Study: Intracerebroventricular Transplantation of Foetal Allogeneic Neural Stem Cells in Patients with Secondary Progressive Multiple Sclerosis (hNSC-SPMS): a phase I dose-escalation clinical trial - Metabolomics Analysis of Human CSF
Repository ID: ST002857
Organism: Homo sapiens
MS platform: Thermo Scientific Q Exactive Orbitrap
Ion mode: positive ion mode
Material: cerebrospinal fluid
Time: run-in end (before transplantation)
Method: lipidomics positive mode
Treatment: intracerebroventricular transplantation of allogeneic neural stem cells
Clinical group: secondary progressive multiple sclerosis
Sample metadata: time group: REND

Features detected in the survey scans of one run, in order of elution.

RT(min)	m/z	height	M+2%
0.20	263.0737	2.9e5	-
0.20	426.7930	2.3e5	-
0.20	185.1285	2.1e5	-
0.20	151.0478	1.7e5	-
0.20	164.0294	1.5e5	-
0.22	460.8197	2.3e5	-
0.22	498.9261	2.3e5	-
0.22	472.6863	2.1e5	-
0.22	380.8133	2.1e5	-
0.22	578.9322	2.0e5	-
0.22	288.9803	2.0e5	-
0.22	240.8518	1.6e5	-
0.24	444.7879	2.4e5	-
0.24	584.7494	2.4e5	-
0.24	528.7884	1.9e5	-
0.26	338.9205	2.7e5	-
0.26	770.5742	2.6e5	-
0.28	149.0185	2.8e5	-
0.28	656.6552	2.8e5	-
0.28	472.8848	2.8e5	-
0.28	710.6193	2.7e5	-
0.28	714.6140	2.6e5	-
0.28	792.6225	2.5e5	-
0.28	434.8034	2.4e5	-
0.28	568.6612	2.3e5	-
0.28	252.9170	2.3e5	-
0.28	448.8401	2.2e5	-
0.28	852.5786	2.2e5	-
0.28	414.9262	2.2e5	-
0.28	532.8404	2.0e5	-
0.28	494.7597	2.0e5	-
0.28	650.6642	2.0e5	-
0.28	212.8389	2.0e5	-
0.28	924.7120	2.0e5	-
0.28	414.7532	1.7e5	-
0.28	334.9200	1.7e5	-
0.28	768.5769	1.7e5	-
0.28	388.9608	1.6e5	-
0.28	438.7978	1.6e5	-
0.28	294.8421	1.6e5	-
0.28	530.8434	1.5e5	-
0.28	296.8393	1.4e5	-
0.30	261.1308	2.9e5	-
0.30	780.7556	2.8e5	-
0.30	487.1092	2.6e5	-
0.30	970.8035	2.6e5	-
0.30	946.7588	2.3e5	-
0.30	518.8041	2.3e5	-
0.30	542.8483	2.3e5	-
0.30	886.8035	2.2e5	-
0.30	922.7147	2.1e5	-
0.30	600.8066	2.1e5	-
0.30	948.7556	2.1e5	-
0.30	862.7592	2.0e5	-
0.30	482.9133	2.0e5	-
0.30	187.0577	2.0e5	-
0.30	506.8249	1.9e5	-
0.30	356.9675	1.9e5	-
0.30	173.0785	1.9e5	-
0.30	728.7894	1.9e5	-
0.30	642.7081	1.9e5	-
0.30	516.8070	1.8e5	-
0.30	376.8450	1.8e5	-
0.30	173.0421	1.6e5	-
0.30	217.0061	1.6e5	-
0.30	165.0135	1.4e5	-
0.32	176.0658	2.8e5	-
0.32	400.8896	2.8e5	-
0.32	152.0221	2.8e5	-
0.32	910.8475	2.6e5	-
0.32	207.0144	2.4e5	-
0.32	774.8804	2.1e5	-
0.32	402.8867	2.1e5	-
0.32	540.8511	2.1e5	-
0.32	890.7983	2.0e5	-
0.32	622.8538	1.7e5	-
0.32	413.0050	1.6e5	-
0.34	690.7975	2.9e5	-
0.34	344.9021	2.7e5	-
0.34	608.7942	2.7e5	-
0.34	934.8923	2.7e5	-
0.34	389.0404	2.5e5	-
0.34	634.9185	2.5e5	-
0.34	646.8973	2.3e5	-
0.34	606.7967	2.2e5	-
0.34	602.9768	2.1e5	-
0.34	495.0080	1.9e5	-
0.34	482.8670	1.8e5	-
0.34	624.8511	1.7e5	-
0.34	342.9310	1.7e5	-
0.34	381.0117	1.3e5	-
0.36	426.9308	2.9e5	-
0.36	900.8949	2.9e5	-
0.36	450.9492	2.8e5	-
0.36	924.9405	2.8e5	-
0.36	982.9807	2.8e5	-
0.36	948.9826	2.7e5	-
0.36	395.0274	2.7e5	-
0.36	254.9827	2.7e5	-
0.36	368.9463	2.5e5	-
0.36	530.8981	2.5e5	-
0.36	384.8321	2.4e5	-
0.36	752.9430	2.4e5	-
0.36	566.8929	2.4e5	-
0.36	844.9342	2.3e5	-
0.36	386.8293	2.3e5	-
0.36	616.9920	2.2e5	-
0.36	452.9859	2.2e5	-
0.36	554.9992	2.2e5	-
0.36	228.0216	2.1e5	-
0.36	698.9943	1.6e5	-
0.36	328.9982	1.5e5	-
0.36	300.9464	1.4e5	-
0.36	577.0109	1.2e5	-
0.38	578.9605	2.7e5	-
0.38	554.9421	2.5e5	-
0.38	500.9916	2.4e5	-
0.38	286.8598	2.2e5	-
0.38	726.9350	2.1e5	-
0.38	805.0420	2.1e5	-
0.38	418.9885	2.0e5	-
0.38	250.1775	2.0e5	-
0.38	664.9977	1.8e5	-
0.38	244.8707	1.5e5	-
0.38	399.1776	1.5e5	-
0.38	200.0406	1.3e5	-
0.40	341.0335	2.0e5	-
0.40	441.2241	1.9e5	-
0.40	287.0169	1.9e5	-
0.40	381.1668	1.0e5	-
0.42	501.0862	2.7e5	28
0.42	286.9963	1.3e5	-
0.42	649.1233	1.1e5	-
0.42	258.9802	8.7e4	-
0.42	204.9933	7.8e4	-
0.44	427.0674	6.3e4	-
0.44	505.1983	4.6e4	-
0.47	297.0065	5.1e4	-
0.47	281.9517	4.8e4	-
0.47	215.0160	3.9e4	-
0.49	575.0157	2.7e5	-
0.49	502.3158	2.5e5	-
0.49	519.1962	1.6e5	-
0.49	206.0273	1.3e5	-
0.49	739.0205	1.3e5	-
0.49	295.1173	8.4e4	-
0.49	754.9982	7.0e4	-
0.49	821.0237	6.8e4	-
0.49	440.2022	6.4e4	-
0.49	135.0803	6.0e4	-
0.49	680.9795	5.2e4	-
0.49	288.0298	4.8e4	-
0.49	529.2907	4.7e4	-
0.49	147.1127	4.3e4	-
0.49	220.9709	3.7e4	-
0.49	556.9952	3.2e4	-
0.49	165.0008	3.2e4	-
0.51	508.9901	2.2e5	-
0.51	657.0183	1.9e5	18
0.51	590.9927	1.5e5	-
0.51	672.9953	9.3e4	-
0.51	300.2893	8.2e4	-
0.51	272.2579	5.7e4	-
0.51	321.0854	5.1e4	-
0.51	762.9818	4.9e4	-
0.51	844.9854	4.6e4	-
0.51	507.0943	4.2e4	-
0.51	532.9508	4.1e4	-
0.51	614.9537	3.4e4	-
0.51	448.1167	3.1e4	-
0.51	168.1018	2.6e4	-
0.53	426.9870	2.1e5	-
0.53	617.0049	4.7e4	-
0.53	699.0072	3.2e4	-
0.55	353.0696	1.3e5	-
0.55	550.9729	2.8e4	-
0.55	154.1200	2.6e4	-
0.55	445.9580	2.4e4	-
0.55	290.9778	2.2e4	-
0.57	330.0085	1.9e5	-
0.57	535.0017	6.2e4	-
0.57	442.2277	2.8e4	-
0.57	241.2160	2.5e4	-
0.61	355.0280	1.6e5	-
0.61	340.0537	1.4e5	-
0.61	361.0358	9.3e4	-
0.61	452.9981	8.2e4	-
0.61	241.0358	6.9e4	-
0.61	363.9548	6.8e4	-
0.61	370.9952	5.1e4	-
0.61	225.1483	3.5e4	-
0.61	357.0247	3.1e4	-
0.61	384.9766	2.2e4	-
0.61	206.9888	1.9e4	-
0.64	183.0115	5.6e4	-
0.64	198.9889	4.9e4	-
0.64	435.0550	4.0e4	-
0.64	489.0706	3.1e4	-
0.64	358.0660	2.9e4	-
0.64	289.9929	2.2e4	-
0.66	345.0589	7.0e4	-
0.66	391.0908	5.3e4	-
0.66	374.0804	2.3e4	-
0.68	345.0465	1.4e5	-
0.68	309.2059	1.2e5	-
0.68	279.0299	1.1e5	-
0.68	339.0425	8.8e4	-
0.68	301.0118	5.9e4	-
0.68	415.1513	5.8e4	-
0.68	326.0644	5.6e4	-
0.68	407.1013	5.4e4	-
0.68	367.0285	5.2e4	-
0.68	287.0345	5.1e4	-
0.68	385.1193	5.1e4	-
0.68	361.0239	4.9e4	-
0.68	347.0442	3.4e4	-
0.68	531.0334	3.0e4	-
0.68	369.2618	3.0e4	-
0.68	316.9204	2.4e4	-
0.70	288.9919	1.3e5	-
0.70	331.1880	3.0e4	-
0.70	171.1128	2.3e4	-
0.72	360.9581	5.5e4	-
0.72	368.9452	1.9e4	-
0.74	253.9964	8.1e4	-
0.74	289.0758	7.2e4	-
0.74	180.9782	6.4e4	-
0.74	362.9568	4.0e4	-
0.74	513.0065	3.8e4	-
0.74	146.1175	3.7e4	-
0.74	188.1757	2.6e4	-
0.74	483.1541	2.3e4	-
0.76	333.1185	2.8e5	-
0.76	271.0481	2.5e5	-
0.76	266.0692	2.4e5	-
0.76	228.0211	2.4e5	-
0.76	284.1207	2.4e5	-
0.76	285.1172	2.2e5	-
0.76	331.1055	2.2e5	-
0.76	338.1083	2.1e5	-
0.76	329.1263	2.1e5	-
0.76	397.0830	1.7e5	-
0.76	249.0574	1.7e5	-
0.76	229.0189	1.6e5	-
0.76	334.1157	1.5e5	-
0.76	137.7193	1.4e5	-
0.76	230.0005	1.4e5	-
0.76	286.0990	1.3e5	-
0.76	251.0366	1.3e5	-
0.76	265.0896	1.3e5	-
0.76	209.0114	1.2e5	-
0.76	266.0866	1.2e5	-
0.76	375.0303	1.1e5	-
0.76	359.1188	1.1e5	-
0.76	252.0348	9.9e4	-
0.76	287.0967	9.3e4	-
0.76	230.9806	9.0e4	-
0.76	230.9981	8.8e4	-
0.76	288.0784	8.2e4	-
0.76	419.0778	8.2e4	-
0.76	210.9906	8.1e4	-
0.76	302.0570	7.9e4	-
0.76	253.0159	7.8e4	-
0.76	419.0648	7.5e4	-
0.76	343.0885	7.5e4	-
0.76	357.1390	6.2e4	-
0.76	270.0675	5.9e4	-
0.76	284.0296	5.9e4	-
0.76	268.0881	5.5e4	-
0.76	271.0652	5.3e4	-
0.76	413.0609	5.2e4	-
0.76	254.0139	5.2e4	-
0.76	471.0182	5.0e4	-
0.76	441.0469	4.9e4	-
0.76	303.0551	4.8e4	-
0.76	209.0287	4.6e4	-
0.76	523.0489	4.2e4	-
0.76	308.1167	3.9e4	-
0.76	290.0584	3.5e4	-
0.76	191.0002	3.2e4	-
0.76	291.1938	3.0e4	-
0.76	642.2097	2.4e4	-
0.78	529.2908	6.8e4	-
0.78	208.0315	5.7e4	-
0.78	670.2420	2.8e4	-
0.78	553.0208	2.7e4	-
0.78	371.3156	2.7e4	-
0.78	155.1178	2.4e4	-
0.78	595.0099	2.3e4	-
0.78	160.1332	1.8e4	-
0.81	439.1996	1.7e5	-
0.81	446.2532	1.6e5	-
0.81	519.1965	1.3e5	-
0.81	295.1174	1.3e5	-
0.81	397.2008	1.3e5	-
0.81	135.0803	9.7e4	-
0.81	488.2999	8.6e4	-
0.81	846.4406	8.4e4	-
0.81	516.3317	5.8e4	-
0.81	490.2798	5.7e4	-
0.81	504.2961	4.8e4	-
0.81	183.0978	3.8e4	-
0.81	184.1331	2.5e4	-
0.83	222.0050	9.1e4	-
0.83	206.0773	8.8e4	-
0.83	143.0356	2.6e4	-
0.85	170.1174	1.0e5	-
0.85	300.2893	7.6e4	-
0.85	225.0717	3.3e4	-
0.85	187.1440	2.9e4	-
0.85	420.9697	2.1e4	-
0.85	206.9888	2.1e4	-
0.87	227.1058	7.7e4	-
0.87	157.0971	2.6e4	-
0.87	494.1727	2.6e4	-
0.87	568.9988	2.4e4	-
0.87	209.1282	2.2e4	-
0.89	183.0614	1.1e5	-
0.89	349.0004	6.8e4	-
0.89	249.1848	3.5e4	-
0.89	611.1660	2.2e4	-
0.89	328.3210	2.1e4	-
0.89	145.1335	1.9e4	-
0.91	353.0693	6.7e4	-
0.91	144.0324	3.3e4	-
0.91	153.1022	2.4e4	-
0.91	154.1199	1.6e4	-
0.91	635.1480	1.6e4	-
0.94	431.3151	3.2e4	-
0.94	220.9711	2.3e4	-
0.94	228.2322	1.7e4	-
0.94	195.0540	1.6e4	-
0.96	222.0550	6.0e4	-
0.96	431.0038	5.9e4	-
0.96	390.0168	3.2e4	-
0.96	743.2390	1.9e4	-
0.96	562.1288	1.7e4	-
0.96	763.1793	1.4e4	-
0.98	158.0124	1.1e5	-
0.98	486.0947	8.6e4	-
0.98	404.9928	6.4e4	-
0.98	427.0885	4.4e4	-
0.98	179.0763	4.4e4	-
0.98	486.9953	4.3e4	-
0.98	160.0454	4.3e4	-
0.98	505.1982	3.7e4	-
0.98	228.2686	3.4e4	-
0.98	457.1983	3.2e4	-
0.98	415.1500	3.1e4	-
0.98	521.1834	2.6e4	-
0.98	350.0017	2.6e4	-
0.98	347.0046	2.4e4	-
0.98	446.9802	2.1e4	-
0.98	168.1131	2.0e4	-
0.98	570.1891	1.7e4	-
0.98	323.0396	1.6e4	-
1.00	335.1253	4.9e4	-
1.00	203.0932	2.9e4	-
1.00	363.1561	2.6e4	-
1.00	439.1872	2.3e4	-
1.00	487.1880	2.0e4	-
1.00	442.2281	2.0e4	-
1.00	499.2453	1.9e4	-
1.00	223.1438	1.7e4	-
1.02	142.0349	1.8e5	-
1.02	389.0152	7.7e4	-
1.02	381.1668	2.8e4	-
1.02	346.1258	2.4e4	-
1.02	424.2173	2.1e4	-
1.02	169.1334	2.0e4	-
1.02	364.0161	2.0e4	-
1.02	347.1209	1.8e4	-
1.02	218.0330	1.7e4	-
1.04	429.0469	1.2e5	26
1.04	199.0753	2.9e4	-
1.04	148.1331	2.3e4	-
1.04	139.0178	1.7e4	-
1.04	432.0681	1.6e4	-
1.04	237.1849	1.6e4	-
1.07	241.0857	1.7e5	-
1.07	244.1030	8.8e4	-
1.07	348.0388	2.6e4	-
1.07	307.0626	2.4e4	-
1.07	206.1750	2.3e4	-
1.07	204.1165	2.2e4	-
1.07	177.0798	1.6e4	-
1.07	195.0875	1.5e4	-
1.09	487.0920	1.9e5	22
1.09	503.0655	1.3e5	29
1.09	297.2035	7.5e4	-
1.09	385.1193	6.2e4	-
1.09	465.1098	6.0e4	-
1.09	431.0859	4.7e4	-
1.09	202.1286	4.6e4	-
1.09	407.1012	4.3e4	-
1.09	202.0559	4.2e4	-
1.09	243.1189	3.5e4	-
1.09	449.0964	2.9e4	-
1.09	260.0803	2.8e4	-
1.09	451.0575	2.4e4	-
